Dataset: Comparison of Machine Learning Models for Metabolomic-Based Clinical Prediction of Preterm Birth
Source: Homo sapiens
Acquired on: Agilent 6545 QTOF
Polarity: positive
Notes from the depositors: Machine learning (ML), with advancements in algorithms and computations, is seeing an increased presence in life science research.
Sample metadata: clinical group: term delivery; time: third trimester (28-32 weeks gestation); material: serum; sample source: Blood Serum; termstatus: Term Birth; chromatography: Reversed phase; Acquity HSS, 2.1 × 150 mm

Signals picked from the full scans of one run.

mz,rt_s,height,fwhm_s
170.083,435,1.5e3,5
217.120,435,1.2e3,5
441.207,435,9.9e2,4
371.097,435,9.5e2,5
240.129,435,8.3e2,4
318.074,435,7.0e2,5
195.137,435,6.3e2,6
329.169,435,6.3e2,6
521.262,436,4.4e3,3
188.000,436,2.6e3,4
230.143,436,2.2e3,3
239.132,436,2.2e3,3
150.071,436,2.1e3,6
313.096,436,2.1e3,6
246.118,436,1.8e3,3
364.116,436,1.0e3,3
190.001,436,1.0e3,5
445.276,436,9.9e2,7
411.197,436,9.8e2,4
248.117,436,9.4e2,3
145.122,436,9.2e2,4
275.119,436,9.1e2,3
112.990,436,8.2e2,5
459.290,436,7.8e2,4
405.077,436,7.1e2,5
388.087,436,6.2e2,6
172.028,436,3.8e3,5
345.223,436,2.5e3,8
109.101,436,1.7e3,5
538.251,436,1.7e3,3
327.140,436,1.0e3,6
265.140,437,1.8e3,5
175.080,437,1.1e3,6
255.114,437,7.7e2,3
208.169,437,2.0e3,4
191.104,437,9.9e2,3
249.109,437,1.2e3,10
386.252,437,1.2e3,3
439.192,437,6.3e2,14
157.083,438,9.4e2,10
440.248,438,7.1e2,10
389.249,438,3.6e3,10
265.176,438,2.9e3,8
325.161,438,6.9e2,10
295.069,438,2.4e3,3
410.288,439,2.3e3,3
258.112,439,8.1e2,3
247.130,439,5.1e3,3
425.176,439,6.5e2,4
219.098,439,8.6e2,6
433.274,440,2.7e3,9
268.262,440,1.3e3,3
477.300,440,1.6e3,9
329.195,441,1.3e3,3
193.120,441,2.3e3,5
167.142,441,7.0e2,4
239.127,441,2.7e3,4
91.504,441,1.1e3,9
214.149,441,6.4e2,6
69.994,442,1.6e3,8
159.554,442,1.1e3,4
105.033,442,7.7e2,4
159.101,442,7.1e2,4
767.417,442,6.8e2,3
323.079,442,6.3e2,9
355.210,442,4.8e3,4
390.248,442,4.4e3,4
311.182,442,4.0e3,4
391.208,442,3.6e3,3
206.088,442,2.9e3,3
169.054,442,1.3e3,3
216.097,442,1.2e3,3
243.054,442,1.1e3,3
411.177,442,8.9e2,4
215.059,442,6.4e2,2
125.986,443,2.7e3,89
90.507,443,2.7e3,66
199.180,443,1.4e3,3
271.049,443,1.3e3,3
337.198,443,1.2e3,6
210.080,443,1.2e3,3
355.143,443,1.1e3,2
296.255,443,1.0e3,6
221.162,443,1.0e3,4
463.189,443,8.3e2,4
337.161,443,4.4e3,5
205.143,443,9.2e2,3
263.161,444,1.1e3,4
158.153,444,9.3e2,4
402.168,444,9.3e2,2
87.044,444,7.8e2,3
387.204,444,7.2e2,3
86.517,444,6.3e2,10
233.113,444,1.4e3,4
150.071,444,3.6e3,10
315.163,444,2.1e3,4
230.247,444,1.1e3,3
231.124,444,8.2e2,3
605.354,444,7.7e2,2
367.171,445,4.9e3,4
57.069,445,3.0e3,10
304.114,445,3.6e3,8
183.069,445,3.0e3,5
325.092,445,2.0e3,6
357.192,445,1.6e3,5
366.181,445,1.4e3,6
175.080,445,1.1e3,11
318.167,445,7.4e2,4
355.195,446,2.9e3,4
475.256,446,2.5e3,5
356.194,446,2.1e3,5
230.645,446,1.9e3,5
109.101,446,1.8e3,9
482.739,446,1.6e3,5
369.188,446,1.6e3,9
260.931,446,9.4e2,4
305.911,446,8.3e2,4
397.182,446,7.0e2,4
243.146,446,6.7e2,6
263.123,446,3.3e3,9
248.117,446,3.1e3,4
405.078,446,1.9e3,6
488.225,446,1.4e3,4
373.663,446,1.4e3,6
140.068,446,1.4e3,10
511.232,446,1.0e3,5
277.921,446,8.0e2,4
589.249,446,7.3e2,6
283.128,446,6.6e2,2
472.210,446,6.6e2,5
481.274,446,5.1e3,4
107.967,446,4.8e3,4
240.129,446,4.4e3,5
371.097,446,4.0e3,6
388.088,446,3.2e3,5
349.156,446,3.0e3,7
190.001,446,2.8e3,6
365.124,446,2.6e3,4
243.941,446,2.2e3,3
512.202,446,2.0e3,5
257.106,446,2.0e3,6
223.049,446,1.5e3,4
453.207,446,1.3e3,4
145.122,446,1.2e3,4
231.143,446,1.1e3,5
259.136,446,1.1e3,5
226.951,446,1.1e3,4
401.219,446,1.0e3,6
377.191,446,9.2e2,6
574.172,446,9.0e2,5
245.620,446,8.1e2,4
345.908,446,7.1e2,3
473.064,446,6.7e2,5
505.284,446,6.6e2,5
230.143,447,4.5e3,6
319.082,447,1.6e3,7
456.283,447,1.3e3,5
350.215,447,1.1e3,3
355.695,447,1.1e3,4
356.695,447,9.7e2,4
606.238,447,9.7e2,5
393.079,447,8.8e2,4
376.183,447,8.4e2,5
456.075,447,8.3e2,5
287.131,447,7.4e2,8
410.069,447,7.2e2,4
525.254,447,6.9e2,5
623.229,447,6.7e2,5
188.000,447,4.1e3,7
276.156,447,3.1e3,4
321.083,447,1.2e3,5
191.996,447,1.1e3,7
615.263,447,7.8e2,10
309.128,447,3.9e3,8
366.682,447,6.6e2,5
364.116,448,1.1e3,8
245.114,448,3.6e3,4
392.728,449,3.4e3,3
290.268,449,1.7e3,4
289.139,449,1.2e3,4
185.153,449,8.3e2,4
430.238,449,6.2e2,2
313.197,449,2.6e3,5
409.182,449,2.5e3,5
310.200,449,2.1e3,4
315.177,449,8.6e2,6
400.169,449,8.3e2,3
350.160,449,6.8e2,7
292.189,449,1.7e3,3
280.187,449,1.3e3,3
211.169,449,1.2e3,4
155.106,449,1.1e3,4
283.653,449,9.7e2,3
417.159,449,9.7e2,3
353.155,449,8.5e2,4
129.057,450,1.2e3,7
359.202,450,7.3e2,5
385.182,450,7.1e2,9
172.028,450,3.8e3,10
170.083,450,1.8e3,7
